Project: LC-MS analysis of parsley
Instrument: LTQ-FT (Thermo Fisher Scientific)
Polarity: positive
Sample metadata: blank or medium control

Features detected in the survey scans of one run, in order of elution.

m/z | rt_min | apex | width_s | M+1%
614.313 | 27.74 | 6.3e3 | 24 | -
691.111 | 27.82 | 5.9e3 | 24 | -
614.294 | 27.90 | 7.5e3 | 12 | -
552.866 | 27.90 | 7.0e3 | 9 | -
274.006 | 28.02 | 6.7e3 | 12 | 11
614.300 | 28.10 | 1.4e4 | 12 | -
552.870 | 28.10 | 1.3e4 | 7 | -
691.085 | 28.10 | 1.2e4 | 14 | -
502.610 | 28.10 | 8.7e3 | 12 | -
518.464 | 28.10 | 6.8e3 | 530 | -
789.804 | 28.10 | 6.6e3 | 26 | -
1382.114 | 28.10 | 5.9e3 | 24 | -
518.091 | 28.10 | 5.1e3 | 50 | -
394.910 | 28.10 | 4.8e3 | 9 | -
198.185 | 28.10 | 4.4e3 | 47 | -
1343.880 | 28.10 | 4.3e3 | 9 | -
1348.918 | 28.10 | 4.1e3 | 14 | -
921.440 | 28.10 | 4.0e3 | 21 | -
552.877 | 28.13 | 4.5e3 | 24 | -
274.006 | 28.25 | 5.3e3 | 17 | -
691.074 | 28.37 | 4.3e3 | 29 | -
502.632 | 28.41 | 4.5e3 | 22 | -
552.893 | 28.45 | 6.2e3 | 10 | -
691.109 | 28.45 | 6.1e3 | 19 | -
614.333 | 28.45 | 5.1e3 | 14 | -
552.901 | 28.45 | 4.0e3 | 12 | -
614.321 | 28.53 | 7.4e3 | 24 | -
552.887 | 28.53 | 7.2e3 | 17 | -
502.623 | 28.53 | 4.5e3 | 14 | -
614.301 | 28.61 | 7.4e3 | 24 | -
274.006 | 28.65 | 4.8e3 | 17 | -
552.858 | 28.65 | 4.4e3 | 12 | -
552.871 | 28.69 | 5.8e3 | 17 | -
502.612 | 28.69 | 4.1e3 | 17 | -
614.314 | 28.85 | 5.9e3 | 17 | -
691.101 | 28.85 | 5.0e3 | 26 | -
274.007 | 28.89 | 4.9e3 | 24 | -
614.320 | 29.01 | 5.9e3 | 19 | -
552.910 | 29.28 | 5.7e3 | 24 | -
691.132 | 29.28 | 5.5e3 | 19 | -
